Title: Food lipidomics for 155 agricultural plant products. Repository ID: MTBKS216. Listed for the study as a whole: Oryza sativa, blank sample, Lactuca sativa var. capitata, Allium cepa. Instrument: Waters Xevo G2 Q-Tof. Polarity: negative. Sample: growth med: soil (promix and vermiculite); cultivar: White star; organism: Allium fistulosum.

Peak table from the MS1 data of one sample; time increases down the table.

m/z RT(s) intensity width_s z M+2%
322.716 453 5.4e2 4 - -
547.540 453 2.0e2 2 - -
723.977 454 5.6e2 2 2 -
826.563 454 2.3e2 3 1 -
842.576 454 2.0e2 2 - -
693.443 454 7.9e2 3 - -
936.726 454 3.4e2 2 - -
673.474 454 2.7e2 9 - -
1445.940 454 3.0e2 3 - -
672.463 454 7.4e2 2 - -
219.844 454 4.8e2 2 - -
221.841 454 4.7e2 4 - -
101.934 454 3.9e2 1 - -
933.734 455 6.4e2 2 - -
536.436 455 5.5e2 2 - -
1021.816 455 5.0e2 4 - -
1399.976 455 2.7e2 2 - -
699.494 455 2.1e2 2 - -
1450.990 455 5.1e2 1 - -
187.944 455 2.8e2 5 - -
123.055 455 2.3e2 4 - -
124.050 455 2.2e2 1 - -
197.805 455 7.2e2 3 - -
1012.795 455 5.8e2 2 - -
1091.873 455 4.4e2 5 - -
869.565 455 2.1e2 2 - -
691.434 456 3.4e2 6 - -
724.995 456 2.8e2 3 2 -
1021.831 456 5.0e2 3 - -
322.713 456 3.3e2 2 - -
698.488 456 3.1e2 3 - -
130.041 456 2.5e2 2 - -
257.823 456 2.3e2 4 - -
750.696 456 5.4e2 3 - -
977.809 456 4.9e2 3 - -
693.453 456 6.3e2 9 - -
1023.823 456 3.8e2 2 - -
938.551 456 2.9e2 3 - -
990.792 456 2.3e2 2 - -
723.484 457 4.9e2 4 - -
1011.803 457 4.8e2 5 - -
951.507 457 2.8e2 2 - -
1014.770 457 2.9e2 2 - -
1446.952 457 2.9e2 2 - -
255.824 457 2.7e2 7 - -
1451.009 458 4.7e2 2 - -
677.641 458 3.2e2 2 - -
106.039 458 2.8e2 1 - -
767.412 458 2.5e2 6 - -
692.444 458 2.0e2 4 - -
1524.165 458 2.0e2 2 - -
121.036 458 2.2e2 1 - -
137.039 458 5.0e2 1 - -
1014.790 458 2.4e2 2 - -
793.423 458 2.0e2 2 - -
221.843 458 5.4e2 3 - -
219.850 459 5.5e2 2 - -
938.541 459 4.4e2 2 - -
162.837 459 2.7e2 2 - -
1118.893 459 2.5e2 2 - -
320.713 459 2.1e2 2 - -
187.936 459 2.4e2 2 - -
1117.893 459 2.8e2 1 - -
747.600 460 3.6e2 1 - -
257.819 460 3.4e2 2 - -
1470.941 460 2.5e2 2 - -
1012.803 460 2.0e2 2 - -
672.465 460 5.5e2 2 - -
698.470 460 2.5e2 2 - -
960.754 460 2.0e2 2 - -
697.482 461 7.7e2 3 - -
134.037 461 2.8e2 2 - -
971.793 461 4.4e2 3 - -
1012.773 461 3.5e2 2 - -
187.940 461 2.7e2 2 - -
109.044 461 6.7e2 3 - -
144.880 461 3.4e2 2 - -
101.933 461 2.5e2 5 - -
1447.971 461 5.1e2 3 - -
791.401 461 3.6e2 2 - -
1450.967 461 2.8e2 3 - -
148.052 461 2.0e2 5 - -
870.622 461 2.0e2 2 - -
969.772 462 7.9e2 4 1 -
943.768 462 3.6e2 1 - -
1116.906 462 3.8e2 2 - -
694.451 462 3.0e2 3 - -
139.009 462 2.2e2 2 - -
324.716 462 2.0e2 5 - -
669.462 462 4.4e2 2 - -
320.710 462 2.8e2 3 - -
136.053 462 2.7e2 2 - -
124.054 462 2.2e2 2 - -
696.471 462 7.0e2 2 - -
976.810 462 4.2e2 2 - -
239.067 462 2.6e2 1 - -
699.490 462 1.9e2 2 - -
226.896 463 3.0e2 1 - -
673.492 463 2.2e2 3 - -
127.053 463 2.1e2 1 - -
